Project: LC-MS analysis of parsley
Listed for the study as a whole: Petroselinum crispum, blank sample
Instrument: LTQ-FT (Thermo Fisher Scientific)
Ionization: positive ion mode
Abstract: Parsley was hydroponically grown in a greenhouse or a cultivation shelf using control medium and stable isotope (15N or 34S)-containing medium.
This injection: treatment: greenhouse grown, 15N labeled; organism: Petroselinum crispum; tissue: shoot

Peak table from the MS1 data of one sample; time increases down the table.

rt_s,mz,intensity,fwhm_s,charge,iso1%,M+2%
2464,613.931,2.6e4,13,-,-,-
2464,480.471,2.4e4,9,-,-,-
2466,631.260,4.8e4,13,1,33,-
2466,518.317,4.5e4,14,1,20,-
2469,465.233,8.6e4,14,1,27,-
2469,528.265,4.2e4,13,-,-,-
2469,511.239,4.0e4,18,1,25,-
2469,445.142,2.4e4,14,-,-,-
2471,483.263,3.0e4,14,-,-,-
2473,479.189,9.7e4,14,1,20,7
2473,486.291,3.8e4,12,1,20,-
2475,340.160,3.4e4,19,-,-,-
2475,551.213,2.5e4,16,1,42,-
2476,756.405,1.1e5,12,1,32,8
2480,221.622,8.9e4,15,-,-,-
2480,607.202,4.2e4,19,-,-,-
2480,341.216,3.6e4,8,-,-,-
2480,395.097,3.4e4,24,-,-,-
2480,521.260,3.1e4,28,1,34,-
2480,642.239,2.7e4,17,1,30,-
2480,613.950,2.4e4,19,-,-,-
2480,736.735,2.4e4,13,-,-,-
2481,581.637,3.6e4,8,-,-,-
2481,526.248,3.3e4,23,-,-,-
2481,650.062,3.0e4,19,-,-,-
2483,503.306,1.3e5,13,1,23,-
2483,541.262,1.0e5,12,1,27,-
2483,221.624,9.3e4,7,2,16,-
2483,147.750,5.7e4,12,3,18,-
2483,548.364,4.8e4,12,1,27,-
2483,616.260,4.1e4,15,1,33,-
2483,419.170,2.8e4,12,-,-,-
2483,566.281,2.5e4,17,1,35,-
2485,581.610,3.5e4,14,-,-,-
2485,526.218,3.4e4,5,-,-,-
2486,341.100,7.5e4,24,1,15,-
2486,843.220,6.1e4,12,1,43,11
2486,450.197,4.3e4,23,1,22,-
2486,608.219,3.1e4,21,1,28,-
2488,179.121,5.2e4,9,-,-,-
2488,638.396,3.0e4,14,-,-,-
2488,183.086,2.7e4,55,-,-,-
2488,846.303,2.7e4,12,1,54,-
2490,460.275,4.0e4,16,1,23,-
2490,526.226,3.5e4,11,-,-,-
2491,386.275,7.9e4,16,1,15,-
2491,650.043,3.1e4,14,-,-,-
2491,119.416,2.7e4,13,-,-,-
2493,436.218,4.8e4,21,1,27,-
2493,581.620,3.7e4,23,-,-,-
2493,526.232,3.3e4,9,-,-,-
2493,455.131,3.1e4,16,-,-,-
2493,896.413,3.1e4,13,1,36,26
2493,613.930,2.8e4,24,-,-,-
2493,736.711,2.5e4,23,-,-,-
2493,480.474,2.4e4,11,-,-,-
2495,465.233,8.3e4,17,1,22,-
2497,385.186,6.4e4,15,1,21,-
2499,460.257,9.9e4,13,1,12,-
2499,530.187,9.0e4,15,1,26,-
2499,397.189,6.8e4,15,1,18,-
2499,501.173,6.1e4,15,1,18,-
2499,295.102,5.2e4,15,-,-,-
2499,942.455,4.1e4,13,1,53,22
2499,348.202,3.0e4,15,1,22,-
2499,463.218,2.4e4,17,-,-,-
2499,650.323,2.4e4,12,-,-,-
2501,495.150,1.1e5,15,1,23,-
2501,425.144,3.4e4,18,1,21,-
2501,445.207,3.2e4,52,-,-,-
2503,635.290,2.4e4,17,-,-,-
2505,458.223,1.1e5,14,1,17,-
2505,497.236,4.0e4,14,1,22,-
2505,581.614,3.4e4,14,-,-,-
2505,326.181,2.5e4,16,-,-,-
2507,339.107,4.9e4,19,1,22,-
2507,459.280,4.7e4,14,1,20,-
2507,339.092,3.0e4,17,-,-,-
2507,465.139,2.4e4,17,-,-,-
2509,717.330,4.0e4,13,1,32,-
2509,507.163,2.8e4,23,-,-,-
2511,492.208,3.7e4,13,1,22,-
2511,345.170,2.5e4,13,-,-,-
2513,542.260,8.6e4,13,1,26,-
2513,363.180,5.9e4,15,1,22,-
2513,350.217,3.4e4,13,1,17,-
2513,547.239,3.0e4,17,-,-,-
2513,693.334,2.5e4,13,1,39,-
2514,390.140,6.4e4,17,1,13,-
2514,347.170,4.4e4,17,1,15,-
2514,647.218,4.2e4,15,1,27,-
2516,373.113,1.2e5,18,1,15,-
2516,473.256,3.9e4,11,1,33,-
2516,800.432,3.4e4,13,1,43,-
2516,668.352,2.4e4,13,-,-,-
2518,412.218,4.9e4,15,1,21,-
2518,484.276,3.8e4,18,1,25,-
2518,526.227,3.3e4,7,-,-,-
2518,581.618,3.1e4,13,-,-,-
2518,418.247,2.9e4,15,-,-,-
2518,650.040,2.6e4,16,-,-,-
2518,432.150,2.6e4,18,1,26,-
2520,231.136,9.1e4,9,-,-,-
2522,231.136,9.0e4,15,-,-,-
2522,154.093,7.8e4,11,-,-,-
2522,517.286,6.8e4,15,1,25,-
2522,387.201,5.7e4,17,1,17,-
2522,464.213,4.7e4,15,1,16,-
2522,231.139,4.4e4,11,2,20,-
2522,463.269,3.7e4,15,-,-,-
2522,467.228,3.1e4,13,1,20,-
2522,787.266,3.1e4,18,1,42,15
2522,413.144,2.6e4,22,-,-,-
2523,549.141,1.1e5,11,1,25,-
2523,555.242,8.0e4,13,1,24,9
2523,427.236,4.5e4,15,1,15,-
2523,538.286,3.5e4,24,1,21,-
2523,511.171,3.2e4,17,1,28,-
2523,562.344,2.5e4,15,1,27,-
2525,463.218,6.0e4,13,1,21,13
2527,545.223,2.6e4,13,1,29,-
2529,536.198,8.2e4,22,1,23,-
2529,348.202,3.1e4,15,1,19,-
2529,612.250,3.1e4,13,1,30,-
2529,347.134,2.5e4,21,-,-,-
2533,447.223,4.1e4,19,1,29,-
2533,399.165,3.3e4,55,-,-,-
2533,503.189,3.2e4,13,1,20,-
2535,547.239,5.3e4,17,1,30,-
2535,183.086,2.9e4,75,-,-,-
2537,350.217,8.0e4,15,1,14,-
2537,547.333,7.5e4,13,1,32,-
2537,585.288,6.7e4,13,1,28,-
2537,592.390,2.5e4,11,1,32,-
2539,442.171,4.4e4,13,1,16,-
2539,512.234,3.8e4,13,1,20,-
2540,542.245,5.2e4,11,1,22,-
2540,690.671,2.4e4,17,-,-,-
2542,393.152,1.1e5,19,1,18,10
2542,352.160,4.6e4,17,-,-,-
2542,363.165,2.8e4,15,-,-,-
2542,186.111,2.5e4,11,-,-,-
2544,711.177,1.2e5,13,1,28,10
2544,355.196,9.4e4,17,1,16,-
2544,551.213,3.7e4,13,1,30,-
2546,400.254,5.7e4,15,1,14,-
2546,281.138,4.9e4,13,1,22,-
2546,299.598,3.1e4,8,2,22,-
2546,455.249,3.1e4,15,-,-,-
2546,613.924,3.0e4,17,-,-,-
2546,472.275,3.0e4,13,-,-,-
2546,199.736,2.9e4,9,-,-,-
2546,861.433,2.4e4,39,-,-,-
2548,465.233,6.4e4,32,-,-,-
2548,599.182,5.1e4,13,1,25,-
2548,526.223,4.2e4,11,-,-,-
2548,765.224,4.2e4,17,1,40,-
2548,581.614,4.1e4,13,-,-,-
2548,519.186,4.0e4,16,1,28,-
2548,650.039,3.7e4,13,-,-,-
2548,480.466,2.8e4,13,-,-,-
2548,552.534,2.6e4,17,-,-,-
2548,383.170,2.5e4,11,-,-,-
2550,539.343,4.1e4,20,-,-,-
2550,411.113,3.0e4,16,-,-,-
2550,372.165,2.9e4,16,-,-,-
2550,349.089,2.8e4,21,-,-,-
2550,504.302,2.6e4,13,-,-,-
2550,581.245,2.5e4,14,1,26,-
2552,401.181,1.1e5,18,1,24,-
2552,616.260,7.1e4,16,1,22,-
2552,389.217,5.2e4,13,1,18,-
2552,653.208,4.9e4,19,1,38,-
2552,429.139,4.0e4,16,-,-,-
2552,581.601,2.5e4,13,-,-,-
2552,526.214,2.5e4,22,-,-,-
2552,581.223,2.4e4,14,-,-,-
2554,608.219,1.3e5,16,1,33,-
2554,365.063,1.2e5,21,1,18,-
2554,762.318,9.5e4,15,1,41,9
2554,327.107,8.2e4,18,1,17,-
2554,172.067,5.5e4,18,-,-,-
2554,419.191,3.3e4,18,1,19,-
2554,691.164,3.2e4,19,1,42,-
2554,114.713,3.0e4,13,-,-,-
2554,457.147,3.0e4,20,-,-,-
2554,745.292,2.7e4,16,1,39,-
2554,489.161,2.5e4,14,-,-,-
2555,740.428,1.2e5,10,1,34,-
2555,445.134,6.1e4,17,1,24,-
2555,238.125,3.3e4,7,-,-,-
2555,506.187,3.3e4,11,-,-,-
2555,474.205,2.9e4,22,-,-,-
2557,345.113,1.2e5,13,1,19,-
2557,843.220,4.3e4,13,1,38,-
2557,799.208,2.9e4,12,1,36,-
2557,581.644,2.6e4,8,-,-,-
2557,490.228,2.4e4,15,-,-,-
2559,671.214,6.5e4,12,1,32,-
2559,526.232,4.2e4,10,-,-,-
2559,706.120,3.4e4,8,-,-,-
2559,613.936,3.0e4,30,-,-,-
2559,481.208,3.0e4,11,-,-,-
2559,690.676,2.9e4,25,-,-,-
2559,552.544,2.5e4,12,-,-,-
2559,870.168,2.4e4,6,-,-,-
2560,238.126,6.1e4,10,-,-,-
2560,581.626,4.4e4,19,-,-,-
2560,158.753,4.2e4,10,-,-,-
2560,650.052,3.8e4,41,-,-,-
2560,1381.310,3.0e4,22,-,-,-
2560,238.129,2.8e4,13,-,-,-
2562,457.184,1.1e5,13,1,17,-
2562,476.243,6.6e4,15,1,51,-
2562,423.205,6.0e4,13,1,15,-
2562,492.244,4.0e4,17,-,-,-
2562,535.275,3.8e4,13,1,20,-
2562,550.213,3.7e4,13,-,-,-
2562,172.068,2.8e4,21,-,-,-
2562,480.475,2.8e4,30,-,-,-
2564,641.172,4.7e4,13,1,40,-
2564,526.238,4.0e4,22,-,-,-
2564,537.124,2.8e4,17,1,44,-
2564,736.725,2.5e4,26,-,-,-
2565,134.091,3.3e4,10,-,-,-
2565,541.262,2.8e4,11,-,-,-
2567,201.134,5.9e4,11,2,16,-
2567,503.306,4.9e4,13,1,26,-
2567,899.247,3.2e4,15,1,69,-
2567,848.392,3.2e4,10,1,35,-
2567,642.240,2.3e4,15,1,31,-
2568,829.219,1.1e5,12,1,39,14
2568,430.301,6.9e4,15,1,19,-
2568,201.135,6.4e4,10,2,15,-
2568,134.092,4.1e4,13,-,-,-
2568,183.086,2.9e4,49,-,-,-
2568,201.137,2.6e4,9,2,37,-
2570,522.291,1.3e5,12,1,24,-
2570,541.322,2.7e4,11,-,-,-
2570,253.149,2.6e4,7,-,-,-
2570,934.392,2.5e4,11,1,39,-
2570,536.310,2.4e4,15,-,-,-
2572,425.093,6.2e4,20,1,13,-
2572,612.250,5.9e4,18,1,25,-
2572,443.191,5.0e4,16,1,16,-
2572,385.186,4.5e4,14,1,15,-
2572,595.224,4.1e4,16,1,30,-
2572,859.215,3.3e4,11,1,31,-
2572,528.231,2.7e4,7,-,-,-
2574,657.270,5.2e4,18,1,44,-
2574,390.176,3.8e4,15,1,15,-
2574,547.239,2.8e4,18,-,-,-
2576,534.331,1.2e5,13,1,24,-
2576,253.149,8.0e4,11,-,-,-
2576,471.262,7.9e4,13,1,20,-
2576,168.769,6.8e4,10,-,-,-
2576,253.152,3.9e4,11,-,-,-
2576,526.247,3.5e4,18,-,-,-
2576,339.108,2.7e4,20,1,20,-
2576,511.255,2.5e4,13,-,-,-
2576,480.488,2.5e4,17,-,-,-
2577,413.108,1.0e5,23,1,20,-
2577,599.268,4.3e4,15,1,30,-
2577,561.312,4.2e4,15,1,28,-
2577,581.639,3.9e4,18,-,-,-
2577,564.193,3.7e4,25,1,27,-
2577,451.064,3.5e4,25,1,21,-
2577,650.066,3.4e4,16,-,-,-
2577,613.953,2.8e4,21,-,-,-
2577,842.236,2.8e4,17,1,38,-
2577,690.695,2.7e4,16,-,-,-
2577,736.737,2.4e4,18,-,-,-
2580,892.345,4.6e4,23,1,45,14
2580,462.273,3.6e4,13,-,-,-
2580,586.250,3.0e4,15,-,-,-
2585,460.275,6.9e4,14,1,19,-
2585,449.238,6.9e4,14,1,19,-
2585,551.104,4.9e4,18,1,24,-
2585,591.359,4.7e4,14,1,31,-
2585,459.171,4.2e4,12,1,14,-
2585,629.315,4.1e4,14,1,31,-
2585,295.102,3.7e4,16,-,-,-
2585,896.376,3.0e4,16,1,50,-
2585,287.185,2.9e4,14,-,-,-
2585,946.486,2.5e4,12,1,42,-
2587,1071.320,3.2e4,12,1,37,-
2587,566.281,2.9e4,16,1,25,-
2587,978.381,2.4e4,10,1,43,-
2589,513.254,3.2e4,16,1,27,-
2589,1028.493,2.8e4,12,1,47,-
2589,274.627,2.6e4,10,2,17,-
2589,942.456,2.5e4,22,1,45,-
2591,445.207,3.3e4,44,1,24,-
2591,283.154,2.8e4,28,1,16,-
2593,501.174,3.7e4,33,-,-,-
2593,755.199,2.8e4,12,1,34,-
2595,581.150,7.7e4,14,1,25,-
2595,705.252,3.7e4,14,1,40,-
2595,526.246,3.7e4,27,1,24,-
2595,613.939,2.4e4,16,-,-,-
2597,784.455,4.7e4,14,1,36,-
2597,716.406,2.9e4,14,1,30,-
2599,681.369,3.0e4,16,1,35,-
2599,251.595,2.4e4,8,2,33,-
2601,393.118,2.8e4,8,1,19,-
2603,610.234,1.1e5,21,1,27,-
2603,411.129,4.6e4,15,1,16,-
2603,167.733,3.9e4,10,3,19,-
2603,425.093,3.6e4,44,1,16,-
2603,341.138,3.4e4,15,-,-,-
2603,526.233,3.3e4,30,-,-,-
2603,629.148,3.0e4,15,-,-,-
2603,827.225,2.6e4,15,1,48,-
2605,429.139,9.0e4,15,1,18,-
2605,404.155,7.9e4,19,1,16,-
2605,251.595,4.9e4,9,2,16,-
2605,699.281,3.1e4,13,1,38,-
2605,1058.424,2.6e4,11,1,56,28
2607,369.118,9.3e4,19,1,19,-
2607,395.191,4.2e4,18,1,23,-
2607,412.218,2.6e4,18,-,-,-
2609,735.227,1.2e5,11,1,36,10
2609,861.434,4.2e4,42,1,49,-
2609,260.139,3.3e4,7,-,-,-
2609,979.273,2.6e4,13,1,69,-
2609,406.244,2.5e4,18,-,-,-
2609,613.918,2.4e4,14,-,-,-
2611,643.317,7.5e4,21,1,29,-
2611,183.086,3.3e4,64,-,-,-
2612,344.210,1.1e5,15,1,12,-
2612,548.310,9.2e4,15,1,21,-
2612,697.243,6.5e4,14,1,34,-
2612,309.173,3.0e4,11,-,-,-
2614,173.429,3.9e4,12,-,-,-
2614,525.234,3.0e4,14,-,-,-
2614,260.142,2.4e4,14,-,-,-
2616,616.261,6.4e4,14,1,26,-
2616,444.281,6.0e4,17,1,23,-
2616,208.125,5.5e4,13,-,-,-
2616,581.626,3.6e4,42,-,-,-
2616,526.238,3.3e4,8,-,-,-
2616,441.233,2.7e4,14,1,41,-
2616,638.230,2.7e4,14,-,-,-
2617,540.244,7.9e4,14,1,20,-
2617,546.313,5.8e4,14,1,38,-
2617,547.333,4.3e4,14,1,26,-
2617,416.242,4.2e4,20,-,-,-
2617,585.289,3.1e4,15,-,-,-
2617,657.270,3.1e4,17,1,34,-
2617,480.480,2.4e4,25,-,-,-
2619,845.340,1.1e5,13,1,45,13
2619,208.124,6.1e4,10,-,-,-
2619,183.445,5.2e4,7,-,-,-
2619,138.751,4.1e4,13,-,-,-
2619,641.172,2.4e4,15,-,-,-
2621,467.285,1.1e5,12,1,25,-
2621,307.102,1.0e5,14,1,10,-
2621,275.162,5.3e4,7,-,-,-
2621,526.227,3.7e4,24,-,-,-
2621,876.445,3.1e4,15,-,-,-
2621,613.931,2.8e4,34,-,-,-
2621,736.716,2.6e4,30,-,-,-
2621,433.171,2.5e4,22,1,29,-
2621,480.470,2.5e4,12,-,-,-
2621,552.540,2.4e4,13,-,-,-
2622,550.313,8.2e4,14,1,25,-
2622,515.289,5.2e4,14,1,27,-
2622,509.106,4.0e4,22,1,27,-
2622,650.047,3.8e4,19,-,-,-
2622,450.197,3.3e4,22,-,-,-
2622,690.671,2.8e4,20,-,-,-
2624,578.357,1.2e5,12,1,21,-
2624,183.445,6.1e4,7,3,17,-
2624,275.166,3.4e4,12,-,-,-
2626,622.365,1.2e5,16,1,29,-
2626,581.639,3.8e4,10,-,-,-
2626,526.248,3.6e4,10,-,-,-
2626,613.952,2.9e4,9,-,-,-
2626,483.260,2.7e4,13,2,52,-
2626,736.739,2.5e4,15,-,-,-
2626,605.338,2.4e4,12,-,-,-
2628,652.412,1.2e5,13,1,29,-
2628,639.156,4.0e4,13,1,33,-
2628,537.327,3.9e4,38,1,26,-
2629,436.218,2.9e4,16,-,-,-
2631,581.631,3.9e4,13,-,-,-
2631,575.247,2.5e4,15,-,-,-
2633,223.148,9.8e4,13,-,-,-
2633,474.327,7.9e4,15,1,21,-
2633,148.767,7.8e4,9,-,-,-
2633,371.183,6.3e4,13,1,18,-
2633,223.150,5.3e4,16,2,24,-
2633,714.391,3.0e4,17,-,-,-
2633,482.260,2.9e4,27,-,-,-
2633,506.300,2.8e4,17,-,-,-
2633,679.354,2.7e4,22,1,44,-
2635,473.202,4.8e4,19,1,27,-
2635,540.302,2.8e4,14,-,-,-
2635,549.146,2.4e4,15,1,26,-
2637,650.023,2.9e4,13,-,-,-
